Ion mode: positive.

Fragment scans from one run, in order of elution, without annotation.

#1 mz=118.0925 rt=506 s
**strong** 86.0929	96.0749	96.0854	104.9184	105.0391	107.0126	108.0365	109.9399	115.0919

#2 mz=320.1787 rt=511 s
**strong** 148.0747	184.0749	191.1179	226.8864
**weak** 84.0428	104.0609	159.0760	167.0708	191.1348	195.9377	223.1143	241.0042	277.9902	287.3013

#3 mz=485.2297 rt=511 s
**strong** 86.0673	163.0626	256.9810	262.1405	266.1111	278.1306	284.0335	314.8279	320.0427	327.7567	384.4561	408.1166	442.2479	468.1618

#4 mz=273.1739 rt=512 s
**strong** 84.9599	104.0491	112.9229	150.0896	153.0665	158.9730	165.1334	168.0773	176.9855	180.0749	184.0716	200.1406	220.1561	256.1341

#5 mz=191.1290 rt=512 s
**strong** 105.0611	133.0648
**weak** 90.9052	93.0723	103.0529	104.0562	105.0680	107.0506	120.0060	135.0371	137.0389	151.0288	170.0600	172.0762

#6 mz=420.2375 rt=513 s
**strong** 84.0439	106.0639	132.0787	149.0212	160.0737	163.0745	182.0972	228.1375	273.1573	274.1402	274.1583	275.1414	357.1901	402.1994

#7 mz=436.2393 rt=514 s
**strong** 168.1390	169.0931	184.0816	204.1454	290.1405	292.8441	296.7737	307.1719	326.8760	327.0500	359.7318	361.1812	389.1837	432.7957

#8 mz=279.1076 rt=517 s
**strong** 149.0236	153.9547	158.9713	173.0488	176.9849	201.0463	219.0526
**weak** 118.9413	121.0291	136.9515	148.9860	174.0710	179.0014	202.9978

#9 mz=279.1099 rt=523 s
**strong** 136.9508	149.0207	158.9749	171.0328	173.0489	173.0636	176.9829	183.0348	194.9930	201.0473	215.0194	219.0565	236.0300
**weak** 169.0642

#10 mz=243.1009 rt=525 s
**strong** 84.9620	89.0336	103.0532	107.9490	117.0710	136.0729	148.9889	172.0902	177.9534	190.9641	203.9987	207.0955	216.0766	226.1520

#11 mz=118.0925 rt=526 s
**strong** 96.0509	97.0482	105.0580	113.9582

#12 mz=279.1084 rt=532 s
**strong** 149.0229	153.9550	158.9683	171.0334	173.0542	176.9856	177.9796	201.0446	219.0567	279.1077
**weak** 103.0581	154.0768	178.9978	219.0899

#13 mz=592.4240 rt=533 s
**strong** 575.3639	576.3727
**weak** 115.0787	133.0823	205.1429	210.9486	221.1391	255.0583	443.4012	515.8381	538.9622	575.3892	575.4909	576.3432

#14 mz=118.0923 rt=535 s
**strong** 72.9356	89.9517	93.9546	96.0359	103.0716	105.0392	111.9927

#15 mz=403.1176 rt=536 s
**strong** 295.0847	313.0967	342.1062	345.0862	385.0831
**weak** 116.0707	152.0558	179.0435	286.9278	296.0730	301.1040	368.0649	386.0804	403.1197

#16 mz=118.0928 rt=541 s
**strong** 91.0527	104.0187	111.9862	113.9664	115.0048

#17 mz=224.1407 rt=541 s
**strong** 91.0526	93.0691	121.0629	165.0554
**weak** 92.0472	94.0733	103.0526	106.0677	121.9897	135.0463	163.0361	163.0802	183.9971	212.1042

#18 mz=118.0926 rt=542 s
**strong** 100.0740	105.0360	105.1443	108.0381	111.9700	113.9647	114.8949

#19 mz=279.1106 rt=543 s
**strong** 149.0232	149.0337	153.9570	154.0764	176.9854	178.9973	201.0435	202.9975	219.0518	238.0463
**weak** 100.9681	158.9749	163.9778	203.9943

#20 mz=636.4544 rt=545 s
**strong** 99.0765	103.0359	133.0828	155.1045	260.0528	264.0748	266.1136	356.2128	444.7335	522.0630	582.8074	619.3839	619.4051	634.3083

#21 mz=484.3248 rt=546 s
**strong** 91.0513	110.0734	117.0578	139.1102	151.0382	156.0771	159.0799	178.0409	184.0724	343.1909	403.9555	426.0199	465.5191	484.3282

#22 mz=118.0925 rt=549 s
**strong** 75.9255	102.0531	105.0392

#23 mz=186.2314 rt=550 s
**strong** 90.9475	102.9706	105.0674	114.9540	115.9656	128.1455	130.1545	130.1574	132.9694	134.9858	135.9712	142.9780	163.9657	179.9784

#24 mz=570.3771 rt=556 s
**strong** 184.0725
**weak** 86.0966	124.9994	184.0951	229.1409	351.2522	412.2077	413.2120	436.1750	454.1782	552.3245	553.3270

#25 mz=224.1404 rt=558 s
**strong** 91.0525	93.0703	119.0488	121.0622	165.0559
**weak** 79.0520	103.0505	105.0345	121.0695	130.0727	161.0601	164.0807	166.0592	194.9939

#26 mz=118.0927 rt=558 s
**strong** 88.0369	88.0455	91.0541	106.0142	107.0348
**weak** 74.0195

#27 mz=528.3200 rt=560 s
**strong** 99.0795	184.0719	229.1393	277.2149	351.2597	370.1559	380.9962	392.1845	394.1959	410.1772	410.1942	474.2663	492.2727	510.2820

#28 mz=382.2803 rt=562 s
**strong** 125.0349	136.0759	152.0521	165.1216	179.1339	192.1365	262.2200	290.2081	290.2209	290.2383	302.9042	308.2181	311.2150	382.2856

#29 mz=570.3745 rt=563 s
**strong** 104.1071	184.0728	552.3239
**weak** 86.0938	124.9977	173.0271	185.0769	351.2520	412.2123	452.2310	452.2519	516.3014	534.3075	553.3378

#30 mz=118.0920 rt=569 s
**strong** 91.0614	100.9396	113.0221	113.9615	118.0945

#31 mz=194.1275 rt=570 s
**strong** 133.0647	135.0434
**weak** 89.0386	105.0673	105.0724	106.0772	107.0509	107.0634	108.0524	128.9317	135.1308	136.0480	174.1023	190.9514

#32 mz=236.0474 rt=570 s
**strong** 106.9952	118.9452	124.9989	131.0488	135.9424	136.0622	147.9406	171.9437	176.9809	183.0390	187.0769	193.0322	194.9939	205.0102

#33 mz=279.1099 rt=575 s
**strong** 125.0136	148.9915	149.0207	150.0262	153.9559	166.9965	171.0376	176.9854	177.9847	178.9937	183.0371	194.9960	201.0487	236.0323

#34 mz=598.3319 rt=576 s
**strong** 184.0717	184.0923	184.0959	184.0998
**weak** 86.0971	209.0763	221.0065	260.0627	275.0654	279.1758	324.0013	460.9026	526.0897	543.1605

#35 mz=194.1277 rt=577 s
**strong** 105.0685	107.0482	135.0432	136.0477
**weak** 103.0468	106.0741	117.9389	125.0024	131.9501	133.0648	134.0682	163.0372	177.0536	192.1463

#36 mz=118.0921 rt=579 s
**strong** 90.9008	97.0105	100.0755	113.8978	113.9664

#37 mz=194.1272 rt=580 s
**strong** 107.0491	135.0447
**weak** 90.9023	103.0576	105.0698	133.0648	133.0771	135.0098	148.0207	154.9482	158.9779	165.0351	178.1022	192.1336

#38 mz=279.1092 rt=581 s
**strong** 118.9418	136.9508	149.0262	153.9529	176.9849	194.9942	197.0104	219.0581
**weak** 135.9453	154.9653	177.9763	178.9973	201.0443	202.9979

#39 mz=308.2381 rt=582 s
**strong** 115.0656	122.0590	122.0756	136.0765	192.1444	204.0447	206.1592	206.9590	208.0152	236.8676	236.8724	265.1531	290.2041	290.2139

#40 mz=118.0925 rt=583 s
**strong** 94.9469	96.0329	105.0549	107.0111	113.9648	118.0944

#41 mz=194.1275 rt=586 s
**strong** 103.0522	105.0712	107.0476	135.0431
**weak** 78.1031	78.9972	89.0394	91.0541	119.0487	136.0480	136.0748	150.9686	165.9981	166.0297

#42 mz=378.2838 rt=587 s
**strong** 292.2262	316.9791	341.1720
**weak** 84.9759	107.0792	120.0966	123.0793	163.0802	163.1408	193.8754	202.9638	208.8888	253.9008	257.0989

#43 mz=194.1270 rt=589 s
**strong** 107.0484	133.0632	135.0438
**weak** 89.0380	105.0704	107.0808	108.9118	110.0699	135.0712	136.0440	138.0655	167.9684	170.9395	170.9555

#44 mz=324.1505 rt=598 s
**strong** 234.0981	248.1214	258.9432	306.1220	324.1464
**weak** 131.0698	170.9375	171.0817	207.8784	231.9882	255.9735	275.8835	280.0923	306.1694

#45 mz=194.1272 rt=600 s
**strong** 107.0494	135.0426
**weak** 81.0706	91.0556	93.9590	104.0484	104.9466	107.0665	108.0516	115.0525	133.0632	138.0641	175.0185	184.9473

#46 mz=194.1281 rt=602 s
**strong** 107.0483	135.0459
**weak** 77.0380	106.0741	116.9932	132.9800	133.0595	133.0675	134.0697	134.0856	135.0643	136.0435	138.0641	192.1548

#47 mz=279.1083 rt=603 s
**strong** 149.0227	176.9807	203.0029	203.0102	219.0569
**weak** 118.9437	148.9910	153.9559	158.9662	173.0528	177.0019	220.0529	236.0401	238.0457

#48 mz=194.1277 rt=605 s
**strong** 107.0489	133.0640	135.0435
**weak** 105.0682	105.0800	106.9921	108.0508	134.0661	135.0021	135.0712	136.0462	152.9444	166.0277	186.9450

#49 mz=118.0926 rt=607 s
**strong** 87.0029	92.9468	98.9546	102.0670	108.0397	112.9554	113.9656	113.9795
**weak** 102.0206	105.0109

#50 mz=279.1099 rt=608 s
**strong** 118.9411	148.9896	149.0238	153.9541	158.9741	176.9836	201.0483	203.0024	219.0554	236.0313
**weak** 136.9499	152.0631	219.0835	220.0575

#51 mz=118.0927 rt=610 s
**strong** 78.0707	83.9292	85.0874	97.1116	105.9653	111.9781	113.9746
**weak** 106.9208

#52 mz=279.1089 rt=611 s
**strong** 118.9417	135.9437	149.0232	149.0350	153.9549	176.9857	177.9809	178.9978	201.0443	205.0166	219.0609
**weak** 121.0333	173.0484	177.0019

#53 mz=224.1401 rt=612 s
**strong** 77.0373	91.0533	93.0687	121.0647	165.0562	166.0575
**weak** 95.0541	98.9836	108.0508	121.0834	148.1120	163.0412	183.0432	185.0368

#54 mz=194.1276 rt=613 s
**strong** 105.0689	133.0638	135.0433	136.0468	192.1356
**weak** 82.0383	89.0438	107.0491	110.9357	111.9166	135.0643	135.0757	138.0668	144.9618

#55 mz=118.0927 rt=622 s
**strong** 72.9395	98.9821	112.9571
**weak** 100.0817

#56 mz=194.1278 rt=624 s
**strong** 107.0501	135.0444
**weak** 91.0542	103.0568	128.9491	133.0607	134.0822	138.0659	154.9615	160.9641	169.9483	192.1167	192.1388	194.1297

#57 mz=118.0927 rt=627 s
**strong** 70.0378	92.9675	95.9520	98.9927	105.0439	113.9795	113.9877

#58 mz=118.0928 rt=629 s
**strong** 76.9319	89.0365	101.9387	105.0376	113.9631	115.9623
**weak** 102.0809

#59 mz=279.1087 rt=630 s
**strong** 136.9535	149.0216	158.9724	176.9781	176.9818	176.9855	201.0453	219.0594
**weak** 135.9486	136.9452	148.9893	163.9690	173.0482	178.9980

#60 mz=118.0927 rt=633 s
**strong** 89.0351	103.0546	111.9830	113.9633
**weak** 77.0555

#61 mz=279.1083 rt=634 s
**strong** 95.0029	121.0278	135.9449	136.9494	136.9576	149.0220	150.9828	173.0475	176.9861	177.9746	178.9758	201.0426	219.0612	236.0465

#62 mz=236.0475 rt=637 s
**strong** 104.0250	125.0014	134.9716	136.9494	149.0618	153.0107	166.9897	175.0195	176.9850	176.9968	177.0519	214.9675	219.0169	221.0430

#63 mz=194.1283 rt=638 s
**strong** 105.0698	107.0478	133.0675	135.0437
**weak** 77.0353	90.0455	107.0558	134.0679	135.0598	138.0372	141.0716	153.9475	166.9996	192.1400

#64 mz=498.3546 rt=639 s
**strong** 199.1326	200.1327
**weak** 109.1019	184.0761	199.1593	217.8952	319.7991	329.2259	331.2143	349.9909	407.8756	431.2431	463.2904	463.3251

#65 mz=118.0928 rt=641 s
**strong** 114.0441	118.0945
**weak** 89.9053	90.9038	105.0392

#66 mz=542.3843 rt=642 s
**strong** 199.1327
**weak** 154.0995	184.0743	238.9104	261.8581	318.1478	431.6565	440.1966	443.0662	455.7809	461.9326	489.2708	507.3293	522.2275

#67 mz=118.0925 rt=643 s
**strong** 91.9635	92.9453	105.0392	105.9448	107.1315

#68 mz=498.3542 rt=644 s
**strong** 199.1331
**weak** 89.0574	109.0988	200.1358	322.8273	331.2052	346.8791	375.2368	463.2892	463.3077

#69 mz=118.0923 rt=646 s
**strong** 87.0087	94.9424	99.0658	102.0500	105.0392	107.0206

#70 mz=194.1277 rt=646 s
**strong** 105.0690	107.0468	135.0438
**weak** 89.0539	90.0444	94.9409	107.0554	133.0638	135.0748	137.0497	160.0507	168.9201	176.0651	188.9272

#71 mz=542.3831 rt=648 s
**strong** 199.1307
**weak** 109.1001	109.1042	133.0824	184.0746	200.1372	200.1550	287.1819	331.2119	507.3138	507.3339

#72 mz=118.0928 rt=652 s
**strong** 95.0111	96.0344	100.0801	102.9536	105.0376	106.0394	111.9878	113.9641	114.9655
**weak** 91.0527

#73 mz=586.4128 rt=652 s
**strong** 199.1317
**weak** 118.0820	119.0488	133.0825	184.0739	200.1368	210.0936	303.6754	305.1887	331.2061	443.0436	551.3146	553.3278	586.4074

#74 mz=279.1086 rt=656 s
**strong** 121.0287	135.9448	149.0219	150.0276	154.9673	158.9796	176.9822	177.9757	179.0018	183.0327	194.9968	201.0497	202.9983	219.0605

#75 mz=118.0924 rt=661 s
**strong** 99.9454	108.8735	113.9664
**weak** 84.1046

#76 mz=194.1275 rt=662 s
**strong** 105.0697	107.0462	133.0630	135.0435
**weak** 89.0379	98.0416	122.0353	127.8961	133.9386	134.0112	136.0460	136.9565	138.0644	154.9185

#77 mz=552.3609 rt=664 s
**strong** 184.0739
**weak** 94.9335	104.1056	124.9994	140.0698	185.0780	185.1023	227.1223	290.2119	364.2464	516.3145	534.3173	550.6093	550.6285

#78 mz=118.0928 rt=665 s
**strong** 76.9319	97.9885	102.9536	104.9623	108.9566	114.0432

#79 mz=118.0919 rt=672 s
**strong** 97.1086	105.0376	113.9648	115.9590

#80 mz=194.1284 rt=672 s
**strong** 105.0692	107.0478	135.0442	136.0484
**weak** 77.0374	79.0530	81.0320	104.9506	110.9124	133.0630	133.0719	151.9364	160.0390	173.9771

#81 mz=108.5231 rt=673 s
**strong** 72.9409	87.0072	91.0410	96.9713	98.0082

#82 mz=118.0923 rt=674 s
**strong** 89.0423	105.0383	112.0462

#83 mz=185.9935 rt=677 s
**strong** 84.9590	102.9582	109.1004	116.9452	116.9800	130.9402	132.9747	133.9731	148.9599	150.9592	151.9389	158.9718	161.9659	162.9669

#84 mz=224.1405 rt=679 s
**strong** 91.0536	93.0711	121.0622	121.0686	165.0541
**weak** 77.0386	93.0812	103.0530	104.0593	118.9369	119.0488	133.9899	183.9245	184.9827

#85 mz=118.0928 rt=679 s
**strong** 85.0846	89.9416	90.9052	90.9505	93.8611	105.0439	111.9841	113.9632
**weak** 110.1021	111.9684

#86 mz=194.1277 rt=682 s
**strong** 105.0693	107.0505	135.0449
**weak** 89.0481	89.0625	131.9529	131.9792	133.0642	134.0660	136.0475	137.0228	184.0054	192.1294	192.1419

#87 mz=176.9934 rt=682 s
**strong** 91.0521	92.8988	97.0256	100.9657	114.9113	115.9607	119.0037	120.0212	125.0007	133.9935	136.9537	137.0376	148.9666	149.0170

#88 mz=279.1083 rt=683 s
**strong** 135.9438	149.0222	149.0387	159.9789	163.9759	176.9844	177.9809	177.9910	178.9778	202.9938	202.9999	219.0578	274.8918	279.1094

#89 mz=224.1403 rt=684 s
**strong** 91.0555	93.0686	103.0540	120.0584	121.0642	149.0230	165.0540	165.0629
**weak** 92.0589	93.0826	94.0741	130.9542	166.0554	200.9884

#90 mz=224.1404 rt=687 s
**strong** 91.0540	93.0683	103.0548	121.0641	165.0555
**weak** 92.9778	119.0472	132.9642	163.0473	165.0697	165.0832	166.0566	178.1237	222.1129

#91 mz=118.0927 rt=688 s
**strong** 98.9379	99.0308	113.9599
